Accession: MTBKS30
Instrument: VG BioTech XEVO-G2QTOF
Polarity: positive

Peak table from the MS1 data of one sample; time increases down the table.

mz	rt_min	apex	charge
137.133	5.46	6.0e2	-
499.190	5.47	9.6e2	-
263.166	5.47	9.1e2	-
1290.356	5.47	6.7e2	-
634.322	5.47	6.3e2	-
1154.356	5.47	1.5e3	-
628.154	5.47	5.3e2	-
1154.337	5.47	8.3e2	-
634.309	5.47	7.2e2	-
609.155	5.48	5.6e2	-
675.240	5.48	1.1e3	-
499.200	5.49	1.7e3	1
579.194	5.49	1.5e3	-
1133.334	5.49	5.7e2	1
481.182	5.49	5.4e2	-
512.203	5.49	1.1e3	-
163.040	5.49	6.1e2	-
668.190	5.49	5.8e2	-
1252.342	5.49	6.7e2	-
1290.362	5.49	6.2e2	-
493.187	5.50	8.6e2	-
608.147	5.50	8.1e2	1
481.189	5.50	5.8e2	-
1251.301	5.50	1.4e3	-
530.212	5.50	8.9e2	-
249.186	5.50	1.0e3	-
676.244	5.51	7.2e2	-
503.211	5.51	6.6e2	-
628.157	5.51	6.0e2	1
1072.412	5.51	6.1e2	-
1250.349	5.51	1.1e3	-
1071.372	5.51	9.6e2	-
579.196	5.51	1.2e3	-
499.198	5.52	1.2e3	1
1054.385	5.52	8.7e2	-
530.205	5.52	5.7e2	-
644.253	5.52	5.4e2	-
1154.350	5.52	8.6e2	-
634.308	5.52	7.2e2	1
644.259	5.53	6.0e2	1
1154.365	5.53	5.1e2	-
1072.394	5.53	5.8e2	-
586.233	5.53	7.0e2	-
525.272	5.53	9.5e2	-
1170.338	5.54	7.3e2	-
763.134	5.54	5.1e2	-
621.205	5.54	1.0e3	-
630.277	5.54	9.8e2	1
1251.308	5.54	1.2e3	-
674.223	5.54	1.1e3	-
667.196	5.55	9.7e2	-
482.226	5.55	9.2e2	-
499.213	5.55	6.0e2	-
644.253	5.55	5.1e2	1
630.285	5.55	5.5e2	-
607.139	5.55	7.7e2	-
568.214	5.55	6.2e2	-
1249.298	5.56	1.1e3	-
1169.381	5.56	8.1e2	-
565.199	5.56	7.5e2	-
607.165	5.56	6.7e2	-
630.266	5.56	6.0e2	-
621.217	5.56	5.5e2	-
607.149	5.57	9.0e2	-
666.170	5.57	7.6e2	-
1250.337	5.57	5.7e2	-
565.217	5.57	1.6e3	-
673.232	5.57	1.2e3	-
1249.329	5.57	9.6e2	-
499.191	5.57	5.8e2	-
491.179	5.58	1.2e3	-
481.228	5.58	9.6e2	-
674.233	5.58	6.7e2	-
568.225	5.58	5.4e2	-
678.266	5.59	8.6e2	1
673.232	5.59	8.5e2	-
525.265	5.59	7.7e2	-
511.216	5.59	7.5e2	-
565.211	5.60	1.3e3	-
678.257	5.60	1.1e3	-
607.152	5.60	7.8e2	-
491.173	5.61	1.4e3	1
511.196	5.61	1.2e3	-
602.285	5.61	6.6e2	-
525.274	5.61	5.3e2	-
565.217	5.62	8.5e2	1
579.188	5.62	7.9e2	1
181.124	5.62	6.2e2	-
656.199	5.62	5.6e2	-
672.233	5.63	6.5e2	-
712.193	5.63	5.3e2	-
656.223	5.63	1.3e3	1
588.267	5.63	9.9e2	-
181.123	5.64	8.9e2	-
677.237	5.64	7.9e2	-
607.162	5.64	5.4e2	-
111.021	5.65	1.1e3	-
158.963	5.65	8.1e2	-
1289.833	5.65	1.4e3	-
625.172	5.65	1.6e3	1
565.221	5.66	5.6e2	-
1289.499	5.66	1.1e3	1
621.179	5.66	8.7e2	-
1290.170	5.66	1.2e3	1
1290.833	5.66	6.9e2	-
112.019	5.66	5.8e2	-
528.211	5.66	6.1e2	-
1290.493	5.67	1.0e3	-
646.279	5.67	8.3e2	-
625.145	5.67	6.7e2	-
589.268	5.67	1.1e3	1
646.262	5.67	6.0e2	-
499.201	5.67	5.9e2	-
463.170	5.68	9.7e2	-
675.252	5.68	8.0e2	-
1289.169	5.68	5.6e2	-
1290.168	5.68	1.1e3	-
675.236	5.68	9.2e2	-
620.298	5.68	5.5e2	-
639.177	5.68	6.2e2	-
545.209	5.69	6.3e2	-
1035.384	5.69	5.8e2	-
544.223	5.69	1.4e3	-
333.090	5.69	6.7e2	1
158.005	5.69	5.4e2	-
638.331	5.69	1.4e3	-
311.573	5.69	6.4e2	-
621.167	5.69	1.3e3	-
499.193	5.69	5.1e2	-
565.151	5.70	1.7e3	-
1053.378	5.70	7.9e2	-
464.182	5.70	7.7e2	-
639.180	5.70	5.9e2	-
158.960	5.70	5.2e2	-
567.230	5.70	9.0e2	-
311.571	5.70	6.1e2	-
539.191	5.70	5.2e2	1
465.192	5.70	9.5e2	-
647.273	5.70	7.3e2	-
1053.361	5.70	6.5e2	-
312.572	5.70	6.7e2	2
499.202	5.70	5.1e2	-
481.188	5.71	1.1e3	-
512.192	5.71	8.3e2	-
1035.364	5.71	6.3e2	-
300.652	5.71	5.7e2	2
455.283	5.71	6.4e2	-
311.575	5.71	6.3e2	-
567.219	5.71	6.0e2	-
300.658	5.71	5.7e2	-
572.255	5.71	5.6e2	-
638.330	5.72	1.3e3	-
619.318	5.72	8.6e2	-
493.178	5.72	6.7e2	-
279.647	5.72	5.9e2	-
495.206	5.72	5.9e2	-
455.284	5.72	5.8e2	-
606.241	5.75	1.3e3	1
676.246	5.75	1.5e3	1
395.333	5.75	7.4e2	-
549.204	5.76	5.9e2	1
483.239	5.76	6.8e2	1
643.382	5.76	5.4e2	-
606.236	5.76	1.2e3	-
676.256	5.76	8.6e2	-
606.256	5.76	5.6e2	-
449.229	5.77	1.0e3	-
672.215	5.77	1.5e3	-
530.199	5.78	6.3e2	-
692.244	5.78	5.7e2	-
599.204	5.78	1.1e3	-
112.019	5.78	5.2e2	-
676.244	5.78	7.3e2	-
613.275	5.78	5.9e2	-
546.234	5.79	8.7e2	-
1057.408	5.79	1.2e3	1
431.223	5.79	1.2e3	-
574.261	5.79	8.0e2	1
467.206	5.79	9.0e2	-
1125.394	5.79	6.8e2	1
449.233	5.79	1.2e3	1
530.212	5.79	1.1e3	-
169.087	5.79	7.1e2	-
532.206	5.79	7.0e2	-
547.202	5.79	1.6e3	-
1057.389	5.79	7.5e2	-
494.180	5.80	5.2e2	1
1058.427	5.80	6.9e2	-
574.270	5.80	5.6e2	-
510.191	5.80	6.9e2	-
465.190	5.80	1.1e3	-
475.174	5.80	8.4e2	-
747.144	5.81	8.2e2	-
467.201	5.81	6.8e2	-
632.291	5.81	6.5e2	-
674.230	5.81	1.8e3	1
567.224	5.81	8.7e2	1
405.247	5.81	5.3e2	-
1218.330	5.81	5.1e2	-
1120.378	5.82	6.6e2	-
465.198	5.82	5.2e2	-
1021.370	5.82	7.6e2	1
547.203	5.82	9.3e2	-
567.221	5.82	7.1e2	-
1217.308	5.82	8.8e2	-
1040.399	5.82	7.1e2	-
513.206	5.83	1.1e3	-
1121.360	5.83	9.0e2	-
632.284	5.83	7.0e2	-
630.272	5.83	6.7e2	1
465.193	5.83	6.3e2	-
1219.325	5.83	5.9e2	-
591.154	5.83	5.3e2	-
612.169	5.84	1.6e3	-
459.168	5.84	1.1e3	1
547.212	5.84	5.6e2	-
563.197	5.84	1.7e3	-
1121.325	5.84	5.8e2	-
1141.370	5.84	6.5e2	-
1218.330	5.85	1.0e3	-
648.288	5.85	8.0e2	-
465.203	5.85	5.3e2	-
1021.386	5.85	1.8e3	-
564.199	5.85	6.7e2	-
493.182	5.85	1.1e3	-
631.379	5.85	9.9e2	1
630.270	5.85	9.4e2	-
532.202	5.85	5.7e2	-
915.443	5.85	5.3e2	-
1040.405	5.86	9.5e2	-
365.321	5.86	9.0e2	-
383.334	5.86	6.7e2	-
1122.370	5.86	6.2e2	-
497.239	5.86	1.4e3	-
497.216	5.86	5.9e2	-
249.186	5.86	1.2e3	-
651.185	5.86	8.4e2	-
1022.389	5.86	1.1e3	-
612.258	5.86	5.7e2	-
1218.304	5.87	9.7e2	-
597.199	5.87	6.8e2	-
648.281	5.87	7.1e2	-
1218.331	5.87	8.7e2	-
1140.343	5.87	7.4e2	-
1121.376	5.87	1.0e3	1
513.199	5.87	8.0e2	-
915.462	5.87	6.7e2	-
1039.403	5.87	1.7e3	-
513.209	5.87	8.1e2	-
630.276	5.87	5.4e2	-
747.141	5.88	7.8e2	-
1021.399	5.88	1.4e3	-
563.191	5.88	1.1e3	-
1039.383	5.88	8.3e2	-
497.249	5.88	8.3e2	-
643.386	5.88	8.2e2	1
249.182	5.88	5.1e2	-
1021.376	5.89	1.3e3	-
591.159	5.89	5.4e2	-
652.197	5.89	5.6e2	-
497.241	5.89	5.4e2	-
1140.357	5.89	9.7e2	-
1217.293	5.89	8.4e2	-
632.278	5.89	5.9e2	-
633.297	5.90	5.7e2	-
1120.351	5.90	1.7e3	1
1140.381	5.90	1.2e3	-
643.393	5.90	8.0e2	-
747.135	5.90	6.8e2	-
493.181	5.90	6.8e2	-
633.288	5.90	6.5e2	-
579.222	5.90	6.1e2	-
539.207	5.90	5.5e2	-
1140.336	5.90	5.3e2	-
527.192	5.91	1.7e3	-
1217.317	5.91	1.2e3	-
1298.375	5.91	6.6e2	-
528.198	5.91	7.2e2	-
1299.381	5.91	6.4e2	-
459.166	5.91	5.8e2	1
469.260	5.91	5.3e2	-
692.220	5.92	1.6e3	-
673.204	5.92	8.2e2	-
567.226	5.92	8.4e2	1
169.086	5.92	7.3e2	-
660.244	5.92	7.3e2	-
632.280	5.92	1.2e3	-
693.230	5.92	5.4e2	-
1217.314	5.92	6.1e2	-
632.304	5.93	8.5e2	-
747.137	5.93	6.4e2	-
643.385	5.93	5.9e2	-
509.181	5.93	1.2e3	1
1138.393	5.94	8.5e2	1
674.223	5.94	5.3e2	-
673.205	5.94	6.1e2	-
531.197	5.94	5.2e2	-
565.193	5.94	8.8e2	-
632.281	5.94	8.0e2	-
673.228	5.95	7.0e2	-
632.296	5.95	7.0e2	-
565.208	5.95	9.6e2	1
537.216	5.95	6.7e2	-
692.211	5.95	5.2e2	-
567.219	5.95	6.5e2	-
169.087	5.95	6.0e2	-
163.039	5.96	6.0e2	-
1137.347	5.97	6.7e2	-
484.200	5.98	7.4e2	-
527.192	5.98	5.1e2	-
511.206	5.98	6.3e2	-
565.202	5.99	1.1e3	1
158.962	5.99	8.6e2	-
565.191	6.00	7.4e2	-
572.241	6.00	7.2e2	-
610.174	6.01	7.7e2	-
690.211	6.01	9.0e2	-
565.215	6.01	7.4e2	1
664.273	6.02	5.3e2	-
545.221	6.02	1.5e3	-
303.568	6.03	6.3e2	-
397.347	6.03	6.2e2	-
565.215	6.03	5.9e2	-
645.393	6.03	1.2e3	-
379.342	6.03	9.3e2	-
550.210	6.03	7.7e2	-
1017.357	6.03	7.7e2	-
566.151	6.03	6.7e2	-
690.231	6.03	6.4e2	-
572.251	6.03	1.6e3	1
929.472	6.04	1.1e3	-
645.386	6.04	5.7e2	-
645.401	6.04	1.2e3	1
929.457	6.05	7.5e2	-
511.189	6.05	1.7e3	-
930.475	6.05	6.1e2	-
645.408	6.05	7.6e2	1
550.200	6.05	5.8e2	-
609.166	6.05	1.3e3	-
537.253	6.06	6.7e2	-
545.220	6.06	1.2e3	-
211.134	6.06	5.6e2	1
503.206	6.07	5.7e2	-
537.247	6.07	5.6e2	1
634.306	6.07	5.3e2	1
560.308	6.07	5.2e2	-
579.222	6.08	9.5e2	-
441.302	6.08	1.2e3	-
441.297	6.08	1.2e3	-
545.215	6.08	5.5e2	-
629.251	6.08	6.2e2	-
503.211	6.09	8.5e2	-
623.197	6.10	7.7e2	-
629.261	6.10	8.0e2	1
629.269	6.10	6.0e2	-
609.170	6.11	6.6e2	1
453.259	6.12	5.5e2	-
158.962	6.12	9.1e2	-
623.202	6.13	5.7e2	-
634.315	6.14	7.4e2	-
110.020	6.14	6.4e2	-
509.185	6.14	7.2e2	-
515.224	6.16	6.4e2	-
515.231	6.17	7.4e2	-
441.304	6.17	5.6e2	-
532.253	6.17	7.4e2	-
553.183	6.17	6.2e2	1
459.308	6.17	5.6e2	-
628.256	6.17	5.9e2	-
634.303	6.17	9.8e2	-
560.285	6.18	5.3e2	-
423.290	6.18	5.2e2	1
226.183	6.18	9.1e2	-
616.293	6.18	6.5e2	-
532.253	6.18	5.6e2	1
497.216	6.19	9.2e2	-
112.018	6.19	8.0e2	-
628.261	6.19	8.3e2	-
567.166	6.19	5.8e2	-
453.261	6.20	6.2e2	-
567.159	6.20	5.8e2	-
493.185	6.21	1.8e3	1
546.233	6.21	1.0e3	-
620.320	6.21	6.1e2	-
158.003	6.21	5.7e2	-
542.201	6.21	6.2e2	-
620.326	6.22	8.8e2	1
546.229	6.22	8.2e2	-
542.211	6.22	9.0e2	-
690.215	6.22	7.5e2	1
634.294	6.22	7.4e2	-
453.271	6.22	5.2e2	-
567.164	6.23	6.5e2	-
453.265	6.23	5.4e2	-
640.182	6.23	7.7e2	-
1347.454	6.26	7.7e2	1
497.214	6.26	5.7e2	-
691.251	6.26	1.0e3	-
712.188	6.27	8.4e2	1
712.179	6.27	9.6e2	-
